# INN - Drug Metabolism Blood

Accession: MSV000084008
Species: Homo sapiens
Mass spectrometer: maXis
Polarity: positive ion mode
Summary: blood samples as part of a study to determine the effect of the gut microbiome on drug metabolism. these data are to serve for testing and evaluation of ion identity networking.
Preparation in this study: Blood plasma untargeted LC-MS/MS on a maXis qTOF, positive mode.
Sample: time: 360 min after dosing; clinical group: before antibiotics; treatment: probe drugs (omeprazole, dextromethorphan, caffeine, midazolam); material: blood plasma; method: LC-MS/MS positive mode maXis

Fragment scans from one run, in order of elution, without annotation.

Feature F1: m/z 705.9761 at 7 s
84.910 (26) / 288.927 (30) / 479.908 (21) / 516.795 (25) / 536.333 (24) / 571.813 (26) / 613.141 (22) / 617.249 (21) / 643.949 (79) / 644.011 (999) / 645.014 (163) / 648.728 (21) / 654.742 (25) / 705.976 (105)

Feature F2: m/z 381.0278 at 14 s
80.947 (366) / 82.946 (212) / 196.865 (134) / 198.864 (202) / 200.043 (144) / 203.056 (857) / 206.893 (146) / 207.016 (258) / 214.902 (144) / 216.895 (130) / 226.007 (120) / 256.821 (114) / 337.039 (168) / 381.027 (999)

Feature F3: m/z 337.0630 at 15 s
96.919 (16) / 132.004 (63) / 138.053 (21) / 160.037 (31) / 162.053 (16) / 175.045 (18) / 178.012 (35) / 204.027 (80) / 217.061 (25) / 221.052 (19) / 221.087 (27) / 233.048 (36) / 279.057 (100) / 337.063 (999)

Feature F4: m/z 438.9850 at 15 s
80.947 (138) / 191.044 (55) / 196.868 (35) / 199.991 (57) / 200.861 (31) / 214.886 (31) / 219.017 (31) / 222.893 (55) / 254.815 (30) / 255.032 (30) / 335.018 (37) / 381.029 (190) / 403.009 (999) / 404.011 (110)

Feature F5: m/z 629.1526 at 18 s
203.058 (16) / 203.073 (17) / 204.022 (21) / 235.074 (11) / 247.062 (11) / 315.081 (115) / 316.082 (25) / 337.064 (999) / 338.066 (104) / 339.065 (34) / 403.020 (11) / 629.155 (65)

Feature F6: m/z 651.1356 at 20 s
269.049 (32) / 313.041 (24) / 315.082 (999) / 316.071 (34) / 337.060 (61) / 353.030 (29) / 356.045 (34) / 357.018 (48) / 359.045 (593) / 360.046 (114) / 369.006 (25) / 460.970 (28) / 649.127 (34) / 651.135 (261)

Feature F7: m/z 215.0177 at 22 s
121.107 (74) / 132.102 (65) / 184.120 (83) / 187.143 (87) / 189.088 (67) / 215.019 (999)

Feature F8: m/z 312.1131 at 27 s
104.054 (283) / 127.055 (320) / 132.100 (641) / 133.107 (405) / 141.960 (339) / 150.061 (999) / 158.998 (471) / 164.028 (330) / 177.008 (377) / 192.071 (462) / 193.077 (358) / 248.104 (292) / 257.076 (801) / 276.087 (744)

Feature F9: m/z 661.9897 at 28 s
200.038 (67) / 315.079 (101) / 353.020 (137) / 355.890 (52) / 361.064 (82) / 411.014 (52) / 486.168 (54) / 536.075 (66) / 569.975 (56) / 616.995 (88) / 621.981 (67) / 659.910 (52) / 659.985 (999) / 661.982 (79)

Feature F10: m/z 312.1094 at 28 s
132.101 (390) / 139.022 (198) / 146.072 (267) / 150.060 (999) / 192.071 (390) / 239.098 (212) / 248.071 (233) / 257.070 (192) / 265.027 (233) / 276.092 (274) / 294.104 (253) / 295.293 (287) / 296.097 (205) / 312.108 (294)

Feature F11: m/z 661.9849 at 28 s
203.049 (39) / 268.249 (61) / 315.086 (80) / 366.102 (87) / 367.999 (61) / 402.981 (69) / 423.005 (59) / 456.947 (52) / 480.848 (70) / 489.002 (48) / 548.958 (41) / 622.044 (169) / 659.984 (999) / 661.989 (57)

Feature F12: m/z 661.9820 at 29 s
315.075 (170) / 356.069 (77) / 369.062 (82) / 370.167 (69) / 410.837 (67) / 419.079 (67) / 483.804 (62) / 523.773 (64) / 525.070 (64) / 547.894 (82) / 555.091 (69) / 587.989 (80) / 622.044 (234) / 659.984 (999)

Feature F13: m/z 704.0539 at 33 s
80.949 (35) / 86.906 (118) / 203.048 (45) / 338.109 (39) / 376.992 (39) / 590.981 (42) / 602.025 (35) / 643.501 (44) / 643.811 (55) / 643.924 (50) / 644.010 (999) / 645.023 (133) / 645.070 (50) / 685.968 (37)

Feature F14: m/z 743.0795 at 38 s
210.054 (265) / 470.069 (96) / 501.775 (111) / 509.884 (92) / 526.902 (114) / 538.838 (86) / 552.033 (105) / 567.077 (86) / 609.978 (102) / 643.895 (83) / 644.014 (999) / 645.025 (311) / 645.115 (102) / 685.995 (105)

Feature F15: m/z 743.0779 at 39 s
122.060 (87) / 140.062 (78) / 210.084 (122) / 210.880 (93) / 230.926 (90) / 315.079 (87) / 400.015 (90) / 435.733 (78) / 644.010 (999) / 644.937 (87) / 645.020 (304) / 645.972 (90) / 685.013 (113) / 706.999 (122)

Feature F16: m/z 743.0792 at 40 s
153.061 (102) / 282.893 (82) / 320.983 (61) / 419.102 (63) / 450.962 (78) / 503.096 (75) / 572.069 (85) / 578.078 (78) / 581.109 (63) / 598.834 (65) / 644.009 (999) / 645.015 (184) / 646.019 (70) / 692.065 (61)

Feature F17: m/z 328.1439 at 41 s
107.055 (111) / 120.079 (135) / 127.039 (111) / 150.092 (157) / 166.084 (277) / 178.086 (126) / 210.047 (117) / 216.959 (151) / 246.117 (126) / 264.112 (111) / 283.142 (98) / 292.117 (310) / 310.130 (999) / 311.131 (160)

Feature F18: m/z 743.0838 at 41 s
122.058 (66) / 140.070 (61) / 150.934 (109) / 161.028 (57) / 188.072 (57) / 569.979 (63) / 590.059 (63) / 622.027 (55) / 623.463 (59) / 642.965 (66) / 644.010 (999) / 644.882 (70) / 645.010 (221) / 691.981 (59)

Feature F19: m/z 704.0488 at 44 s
80.946 (44) / 166.919 (44) / 418.975 (29) / 448.872 (34) / 503.381 (56) / 504.962 (38) / 600.050 (30) / 641.825 (38) / 643.781 (32) / 644.013 (999) / 645.024 (133) / 658.847 (38) / 665.975 (33) / 686.974 (29)

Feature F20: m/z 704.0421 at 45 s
84.080 (55) / 208.936 (34) / 344.902 (52) / 405.910 (38) / 426.214 (25) / 485.106 (45) / 520.931 (71) / 594.807 (76) / 639.033 (61) / 644.007 (999) / 645.016 (200) / 648.710 (58) / 685.900 (32)

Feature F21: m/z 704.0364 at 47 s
322.948 (23) / 504.899 (20) / 520.841 (20) / 544.836 (17) / 582.028 (15) / 585.902 (14) / 588.966 (13) / 602.017 (27) / 619.154 (15) / 642.939 (18) / 643.908 (54) / 644.011 (999) / 645.021 (121) / 675.919 (23)

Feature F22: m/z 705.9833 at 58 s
86.093 (20) / 218.905 (24) / 446.498 (19) / 534.744 (25) / 551.936 (23) / 552.385 (24) / 602.030 (22) / 622.022 (21) / 638.018 (18) / 644.010 (999) / 644.612 (22) / 645.013 (189) / 646.005 (35) / 705.974 (103)

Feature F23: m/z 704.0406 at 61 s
463.826 (26) / 560.837 (33) / 609.879 (25) / 626.140 (31) / 642.907 (25) / 644.011 (999) / 644.925 (43) / 644.958 (44) / 645.006 (170) / 645.054 (42) / 646.033 (44) / 647.000 (28) / 684.012 (24) / 698.811 (37)

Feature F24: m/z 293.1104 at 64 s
132.065 (214) / 132.992 (104) / 160.062 (999) / 161.067 (149) / 232.000 (55)

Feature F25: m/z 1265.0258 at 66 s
505.032 (142) / 637.753 (42) / 638.847 (57) / 644.015 (999) / 645.009 (133) / 649.633 (47) / 873.594 (34) / 1078.643 (57) / 1089.705 (78) / 1095.581 (49) / 1128.165 (44) / 1176.991 (44)

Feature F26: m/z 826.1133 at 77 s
175.036 (39) / 188.068 (207) / 205.101 (232) / 220.051 (42) / 314.947 (39) / 338.914 (40) / 455.998 (51) / 515.967 (42) / 527.302 (44) / 540.086 (62) / 622.029 (999) / 623.019 (84) / 644.020 (77) / 787.086 (42)

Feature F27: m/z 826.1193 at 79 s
110.141 (36) / 160.097 (35) / 188.070 (111) / 189.075 (61) / 203.051 (51) / 205.101 (287) / 206.102 (43) / 353.959 (29) / 615.068 (32) / 622.032 (999) / 623.041 (125) / 624.025 (81) / 644.034 (28) / 663.843 (32)

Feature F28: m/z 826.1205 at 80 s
170.057 (21) / 188.073 (123) / 189.074 (28) / 205.099 (266) / 206.100 (21) / 253.772 (22) / 291.998 (20) / 550.990 (25) / 621.950 (22) / 622.029 (999) / 623.038 (104) / 624.034 (33) / 644.012 (51) / 675.916 (21)

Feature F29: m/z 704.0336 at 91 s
135.002 (20) / 185.052 (19) / 306.895 (14) / 376.012 (16) / 450.937 (22) / 558.221 (24) / 588.902 (16) / 642.971 (15) / 643.879 (17) / 644.014 (999) / 644.745 (26) / 645.012 (128) / 646.033 (19) / 662.034 (19)

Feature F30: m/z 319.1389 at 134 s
184.943 (113) / 206.927 (128) / 261.131 (176) / 264.988 (55) / 300.142 (70) / 319.139 (999)

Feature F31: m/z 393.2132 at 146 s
149.023 (55) / 184.829 (61) / 199.152 (100) / 217.084 (55) / 306.969 (55) / 308.001 (55) / 313.832 (92) / 330.815 (59) / 333.975 (72) / 347.183 (48) / 348.677 (87) / 357.127 (35) / 377.018 (59) / 393.213 (999)

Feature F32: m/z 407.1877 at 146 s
80.946 (84) / 86.098 (149) / 129.108 (106) / 140.916 (92) / 214.072 (95) / 288.197 (68) / 289.196 (89) / 306.969 (108) / 337.204 (81) / 344.988 (73) / 366.257 (62) / 407.190 (999)

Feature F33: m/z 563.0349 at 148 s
204.130 (70) / 243.973 (90) / 271.036 (126) / 292.943 (75) / 293.015 (999) / 294.017 (75) / 294.993 (85) / 311.026 (75) / 360.042 (131) / 363.016 (75) / 434.909 (77) / 488.585 (90) / 531.772 (90) / 554.698 (87)

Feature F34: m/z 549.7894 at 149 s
110.071 (241) / 165.080 (89) / 175.120 (89) / 314.999 (222) / 324.112 (73) / 324.148 (122) / 402.260 (79) / 421.284 (76) / 481.763 (81) / 504.211 (73) / 521.418 (97) / 537.770 (103) / 538.536 (100) / 549.790 (999)

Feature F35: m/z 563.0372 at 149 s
83.019 (40) / 156.011 (73) / 235.109 (53) / 268.084 (60) / 291.224 (52) / 293.015 (999) / 294.017 (142) / 295.006 (145) / 314.998 (98) / 398.970 (65) / 405.732 (40) / 415.191 (58) / 451.983 (73) / 495.846 (40)

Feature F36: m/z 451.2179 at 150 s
210.988 (94) / 255.141 (111) / 256.882 (66) / 268.870 (118) / 342.140 (62) / 346.978 (125) / 349.301 (149) / 364.960 (83) / 392.906 (80) / 394.153 (80) / 396.780 (66) / 422.940 (104) / 449.300 (125) / 451.221 (999)

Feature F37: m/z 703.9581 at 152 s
167.039 (71) / 169.140 (65) / 201.127 (103) / 215.075 (66) / 274.096 (464) / 275.099 (131) / 292.104 (100) / 555.300 (69) / 557.287 (75) / 607.997 (63) / 627.666 (71) / 644.010 (999) / 645.016 (309) / 657.227 (89)

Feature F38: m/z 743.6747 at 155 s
226.131 (161) / 337.157 (195) / 497.201 (119) / 498.205 (144) / 573.791 (116) / 585.106 (195) / 633.964 (119) / 644.020 (150) / 674.148 (121) / 680.349 (144) / 680.843 (178) / 737.327 (144) / 738.342 (130) / 743.675 (999)

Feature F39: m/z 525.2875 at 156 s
162.036 (20) / 232.115 (21) / 240.850 (27) / 266.841 (31) / 306.895 (21) / 347.131 (22) / 357.078 (24) / 390.057 (37) / 434.962 (23) / 456.807 (24) / 479.213 (29) / 479.432 (27) / 482.269 (33) / 525.286 (999)

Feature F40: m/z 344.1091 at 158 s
139.110 (110) / 220.916 (64) / 247.042 (70) / 278.892 (55) / 280.916 (75) / 280.933 (78) / 287.127 (99) / 287.203 (55) / 296.105 (61) / 300.141 (67) / 312.083 (75) / 329.087 (64) / 338.029 (110) / 344.108 (999)

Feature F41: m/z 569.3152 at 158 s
173.126 (32) / 228.924 (29) / 391.209 (36) / 398.194 (26) / 420.236 (36) / 420.729 (44) / 422.247 (32) / 428.976 (25) / 436.146 (25) / 509.597 (32) / 541.804 (35) / 553.767 (34) / 566.253 (32) / 569.314 (999)

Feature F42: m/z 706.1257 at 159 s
84.081 (60) / 84.911 (58) / 126.055 (51) / 173.126 (108) / 410.243 (52) / 472.914 (48) / 491.765 (57) / 547.974 (51) / 569.008 (47) / 594.315 (55) / 644.012 (999) / 645.012 (115) / 657.876 (48) / 703.896 (58)

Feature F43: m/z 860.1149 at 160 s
210.854 (116) / 239.089 (999) / 240.089 (93) / 294.110 (113) / 327.009 (62) / 372.023 (90) / 443.203 (85) / 486.166 (93) / 486.973 (72) / 608.064 (75) / 614.701 (64) / 704.935 (75) / 706.720 (75) / 736.675 (77)

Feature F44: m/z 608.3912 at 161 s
134.090 (999) / 206.102 (558) / 230.934 (859) / 247.931 (511) / 265.169 (534) / 319.966 (674) / 320.865 (976) / 342.946 (674) / 498.488 (674) / 518.935 (604) / 520.876 (604) / 562.779 (651) / 591.365 (906) / 606.865 (883)

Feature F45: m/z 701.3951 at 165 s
375.168 (35) / 417.785 (34) / 445.066 (34) / 448.009 (49) / 627.773 (48) / 641.522 (47) / 643.956 (34) / 644.011 (999) / 645.009 (97) / 645.280 (36) / 650.007 (46) / 681.316 (35) / 699.337 (38) / 701.392 (835)

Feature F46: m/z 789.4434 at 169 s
80.946 (133) / 167.026 (140) / 306.971 (95) / 385.222 (108) / 414.906 (124) / 501.990 (117) / 608.556 (114) / 614.917 (101) / 626.891 (101) / 630.804 (108) / 648.799 (98) / 719.100 (108) / 730.937 (101) / 789.437 (999)

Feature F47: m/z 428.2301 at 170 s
89.059 (39) / 105.005 (61) / 123.083 (43) / 135.001 (45) / 217.085 (43) / 309.850 (42) / 311.979 (69) / 314.015 (50) / 343.022 (42) / 358.896 (45) / 366.899 (42) / 370.011 (46) / 425.718 (61) / 428.232 (999)

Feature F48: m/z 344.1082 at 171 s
149.010 (78) / 151.106 (76) / 152.105 (74) / 168.107 (83) / 180.047 (169) / 196.928 (95) / 271.110 (114) / 280.863 (71) / 287.067 (157) / 299.022 (76) / 304.759 (78) / 319.004 (76) / 321.040 (104) / 344.109 (999)

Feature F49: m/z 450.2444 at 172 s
122.028 (63) / 168.938 (55) / 195.125 (57) / 253.052 (50) / 322.971 (44) / 328.879 (53) / 350.985 (53) / 355.227 (46) / 393.079 (64) / 431.014 (64) / 437.449 (49) / 439.749 (49) / 448.508 (63) / 450.244 (999)

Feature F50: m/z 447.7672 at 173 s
162.056 (844) / 166.093 (586) / 255.213 (534) / 278.965 (586) / 330.815 (810) / 330.873 (586) / 333.031 (672) / 345.087 (500) / 359.075 (448) / 364.019 (603) / 372.908 (689) / 422.886 (551) / 439.252 (999) / 446.072 (568)

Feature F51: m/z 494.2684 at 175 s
197.832 (71) / 220.936 (96) / 292.079 (56) / 349.978 (82) / 374.817 (60) / 388.255 (56) / 388.913 (62) / 451.036 (36) / 494.270 (999)

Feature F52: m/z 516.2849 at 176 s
89.059 (91) / 115.959 (62) / 144.079 (87) / 253.841 (78) / 282.084 (60) / 324.073 (80) / 333.020 (87) / 340.056 (69) / 372.041 (80) / 447.152 (78) / 455.021 (75) / 490.071 (71) / 506.311 (200) / 516.281 (999)

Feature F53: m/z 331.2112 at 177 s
145.104 (55) / 174.090 (87) / 182.065 (73) / 204.018 (88) / 205.103 (51) / 225.129 (62) / 242.104 (53) / 284.122 (71) / 297.146 (90) / 301.133 (209) / 305.875 (58) / 320.767 (83) / 329.121 (55) / 331.212 (999)

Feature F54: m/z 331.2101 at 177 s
144.992 (51) / 149.077 (42) / 168.101 (56) / 266.929 (43) / 270.152 (48) / 281.081 (54) / 297.146 (80) / 301.063 (51) / 301.124 (68) / 307.687 (43) / 308.990 (45) / 329.045 (54) / 329.114 (245) / 331.210 (999)

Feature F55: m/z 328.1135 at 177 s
120.082 (47) / 150.091 (48) / 170.065 (67) / 182.066 (83) / 224.038 (73) / 250.957 (62) / 255.111 (95) / 269.131 (92) / 270.088 (109) / 271.122 (55) / 295.131 (80) / 313.091 (187) / 313.138 (54) / 328.116 (999)

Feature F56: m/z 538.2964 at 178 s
158.939 (85) / 250.918 (100) / 350.002 (94) / 358.921 (94) / 388.936 (118) / 408.797 (97) / 417.017 (124) / 420.756 (115) / 427.018 (80) / 515.928 (82) / 524.109 (91) / 535.785 (85) / 536.328 (82) / 538.292 (999)

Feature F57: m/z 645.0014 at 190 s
160.992 (777) / 288.923 (758) / 300.184 (999) / 411.028 (592) / 429.838 (629) / 432.190 (536) / 451.270 (684) / 452.289 (555) / 483.105 (610) / 524.888 (518) / 533.114 (740) / 543.118 (610) / 602.031 (629) / 616.243 (647)

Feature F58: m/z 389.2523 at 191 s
175.056 (112) / 234.909 (85) / 242.055 (118) / 243.153 (67) / 259.053 (88) / 266.208 (97) / 267.776 (85) / 311.193 (61) / 328.938 (91) / 355.952 (106) / 360.014 (140) / 389.248 (999)

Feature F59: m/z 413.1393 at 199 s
142.940 (999) / 223.134 (62) / 224.095 (108) / 225.105 (57) / 254.198 (103) / 255.179 (82) / 255.206 (82) / 265.112 (95) / 272.965 (88) / 335.060 (64) / 346.284 (59) / 375.006 (70) / 408.215 (85) / 413.143 (234)

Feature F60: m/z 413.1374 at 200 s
97.063 (59) / 142.939 (999) / 168.137 (60) / 197.967 (82) / 211.146 (53) / 221.004 (64) / 241.105 (67) / 253.195 (57) / 254.194 (181) / 264.023 (89) / 267.221 (83) / 293.188 (59) / 363.904 (60) / 411.303 (55)

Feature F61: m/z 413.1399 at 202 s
142.939 (999) / 183.964 (87) / 199.147 (60) / 225.166 (115) / 271.211 (105) / 277.126 (95) / 280.286 (72) / 327.167 (87) / 336.657 (82) / 369.125 (72) / 370.176 (87) / 372.892 (40) / 411.293 (50) / 413.141 (100)

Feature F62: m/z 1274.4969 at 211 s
758.386 (248) / 1073.226 (195) / 1188.966 (217) / 1214.608 (248) / 1224.912 (221) / 1234.174 (206) / 1250.407 (313) / 1258.501 (309) / 1269.923 (256) / 1270.295 (252) / 1271.380 (202) / 1272.088 (195) / 1272.204 (290) / 1274.482 (999)

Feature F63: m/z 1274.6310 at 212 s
271.113 (266) / 674.355 (277) / 948.920 (337) / 1012.966 (326) / 1164.725 (266) / 1206.692 (277) / 1223.681 (500) / 1240.676 (320) / 1251.831 (272) / 1267.901 (434) / 1272.288 (342) / 1272.491 (347) / 1272.581 (282) / 1274.614 (999)

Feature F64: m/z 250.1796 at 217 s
249.144 (114) / 250.178 (999)

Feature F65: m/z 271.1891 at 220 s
109.098 (66) / 135.121 (94) / 154.042 (82) / 181.905 (43) / 224.066 (49) / 224.943 (55) / 225.190 (92) / 253.174 (111) / 254.185 (96) / 255.157 (76) / 265.114 (109) / 271.190 (999)

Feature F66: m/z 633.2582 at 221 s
122.059 (100) / 206.108 (102) / 221.172 (80) / 268.797 (90) / 299.142 (415) / 299.183 (115) / 300.145 (117) / 302.123 (85) / 302.863 (80) / 305.155 (85) / 327.134 (190) / 427.145 (137) / 591.177 (100) / 633.258 (999)

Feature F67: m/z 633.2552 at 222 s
243.117 (48) / 287.144 (56) / 299.140 (421) / 300.143 (134) / 303.139 (52) / 315.139 (57) / 327.139 (55) / 429.168 (93) / 430.157 (51) / 455.208 (47) / 456.342 (47) / 552.249 (48) / 612.242 (44) / 633.258 (999)

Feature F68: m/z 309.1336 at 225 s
113.890 (43) / 229.050 (29) / 251.961 (45) / 286.929 (46) / 301.049 (42) / 307.189 (122) / 309.131 (999)

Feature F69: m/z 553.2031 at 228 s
217.121 (77) / 287.197 (86) / 297.187 (55) / 332.166 (62) / 377.172 (772) / 378.175 (159) / 422.838 (58) / 487.188 (127) / 488.190 (160) / 506.600 (65) / 507.202 (102) / 508.207 (72) / 508.246 (58) / 553.209 (999)

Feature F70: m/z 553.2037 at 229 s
142.938 (104) / 249.105 (90) / 331.167 (113) / 346.293 (138) / 373.076 (124) / 377.171 (892) / 383.178 (144) / 418.158 (96) / 440.519 (115) / 449.181 (96) / 508.305 (93) / 509.140 (141) / 551.312 (104) / 553.203 (999)

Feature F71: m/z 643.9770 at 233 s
135.069 (527) / 153.053 (490) / 224.102 (836) / 237.181 (490) / 255.136 (781) / 271.953 (999) / 292.072 (618) / 304.795 (545) / 342.120 (618) / 350.861 (509) / 433.761 (618) / 443.151 (618) / 511.991 (563) / 613.027 (836)

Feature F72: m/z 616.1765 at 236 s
117.093 (135) / 124.002 (149) / 226.919 (132) / 285.134 (145) / 287.950 (260) / 289.947 (219) / 300.147 (226) / 314.162 (132) / 348.098 (125) / 455.984 (111) / 557.173 (118) / 558.012 (196) / 561.067 (115) / 616.178 (999)

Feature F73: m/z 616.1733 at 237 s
135.115 (83) / 250.810 (99) / 351.962 (97) / 352.937 (92) / 358.928 (97) / 385.904 (95) / 404.892 (99) / 475.989 (140) / 477.984 (130) / 512.954 (90) / 557.154 (128) / 558.015 (95) / 600.267 (90) / 616.175 (999)

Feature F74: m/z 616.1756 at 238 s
224.089 (139) / 290.927 (209) / 329.961 (136) / 333.939 (116) / 413.981 (136) / 453.052 (116) / 477.986 (203) / 499.138 (125) / 540.004 (142) / 558.172 (136) / 591.003 (116) / 613.372 (177) / 614.185 (226) / 616.176 (999)

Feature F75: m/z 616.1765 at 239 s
83.020 (142) / 149.085 (129) / 288.935 (190) / 291.937 (146) / 373.958 (176) / 415.139 (196) / 415.975 (166) / 477.985 (173) / 496.143 (176) / 497.155 (135) / 540.013 (176) / 557.181 (156) / 558.161 (146) / 616.172 (999)

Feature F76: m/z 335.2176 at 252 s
104.991 (974) / 169.098 (550) / 186.082 (849) / 215.046 (599) / 232.836 (624) / 234.958 (425) / 253.166 (550) / 255.839 (649) / 263.011 (899) / 284.165 (475) / 318.216 (550) / 333.179 (999) / 333.211 (699) / 333.286 (425)

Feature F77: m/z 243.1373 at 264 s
111.118 (104) / 155.005 (54) / 161.135 (121) / 202.107 (101) / 243.137 (999)

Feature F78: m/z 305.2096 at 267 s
91.053 (32) / 99.985 (36) / 184.885 (20) / 211.077 (37) / 212.230 (29) / 264.933 (35) / 299.369 (27) / 303.127 (42) / 305.210 (999)

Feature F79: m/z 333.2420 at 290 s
79.020 (25) / 150.996 (33) / 209.155 (17) / 284.083 (16) / 285.957 (42) / 291.229 (24) / 294.152 (30) / 308.985 (25) / 309.858 (23) / 311.190 (28) / 331.266 (28) / 333.241 (999)

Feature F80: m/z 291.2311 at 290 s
181.031 (110) / 202.879 (79) / 227.191 (110) / 252.184 (122) / 291.230 (999)

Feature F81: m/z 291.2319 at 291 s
123.009 (70) / 149.136 (78) / 153.000 (48) / 185.157 (78) / 224.117 (65) / 229.196 (78) / 231.016 (89) / 260.071 (75) / 269.147 (102) / 289.682 (46) / 291.230 (999)

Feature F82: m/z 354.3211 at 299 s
113.077 (187) / 117.072 (250) / 139.151 (140) / 145.106 (154) / 147.084 (147) / 164.124 (157) / 251.270 (321) / 285.248 (130) / 295.282 (371) / 313.298 (641) / 331.306 (999) / 332.306 (752) / 350.313 (154) / 354.324 (458)

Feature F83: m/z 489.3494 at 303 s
85.101 (137) / 147.122 (119) / 149.020 (128) / 166.948 (125) / 197.147 (104) / 243.192 (125) / 263.252 (131) / 281.250 (167) / 282.252 (128) / 417.824 (107) / 472.345 (143) / 473.358 (167) / 486.334 (107) / 487.344 (999)

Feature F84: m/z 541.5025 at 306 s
153.152 (133) / 213.037 (113) / 256.266 (100) / 269.116 (110) / 282.916 (129) / 284.296 (153) / 317.179 (110) / 358.750 (110) / 442.195 (116) / 481.310 (129) / 485.142 (106) / 503.372 (110) / 523.515 (149) / 541.507 (999)

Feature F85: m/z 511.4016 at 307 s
135.116 (118) / 207.174 (112) / 269.222 (121) / 334.269 (131) / 339.250 (147) / 347.287 (121) / 349.284 (156) / 349.319 (160) / 363.240 (160) / 491.368 (217) / 492.381 (128) / 493.391 (191) / 509.323 (233) / 509.379 (999)

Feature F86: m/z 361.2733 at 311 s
191.171 (72) / 222.252 (56) / 223.904 (41) / 226.055 (37) / 290.266 (62) / 299.195 (30) / 332.831 (48) / 345.813 (36) / 359.232 (62) / 359.313 (73) / 361.269 (999)

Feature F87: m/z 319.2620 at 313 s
81.054 (41) / 111.084 (100) / 125.135 (64) / 147.116 (66) / 256.093 (51) / 297.857 (36) / 303.234 (49) / 317.115 (47) / 319.263 (999)

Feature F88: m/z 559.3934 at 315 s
97.065 (65) / 191.020 (114) / 283.116 (76) / 334.231 (84) / 339.244 (69) / 342.775 (73) / 431.390 (73) / 475.695 (78) / 495.333 (82) / 517.233 (91) / 541.371 (93) / 542.482 (71) / 557.384 (287) / 559.399 (999)

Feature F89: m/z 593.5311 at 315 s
140.069 (119) / 203.068 (99) / 243.217 (102) / 250.999 (109) / 263.233 (116) / 397.150 (104) / 436.201 (99) / 483.417 (95) / 566.029 (102) / 575.529 (276) / 576.521 (271) / 590.452 (126) / 591.425 (119) / 593.531 (999)

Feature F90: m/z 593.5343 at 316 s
165.168 (86) / 184.897 (88) / 193.160 (83) / 245.232 (138) / 314.758 (92) / 323.246 (182) / 398.332 (90) / 427.213 (83) / 451.301 (101) / 550.252 (88) / 575.530 (345) / 576.485 (116) / 576.516 (116) / 593.530 (999)

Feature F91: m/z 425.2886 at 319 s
174.992 (65) / 190.903 (47) / 215.888 (71) / 222.147 (83) / 255.205 (55) / 278.910 (45) / 303.265 (45) / 318.754 (49) / 368.903 (77) / 370.322 (63) / 387.323 (114) / 405.335 (108) / 423.378 (61) / 425.289 (999)
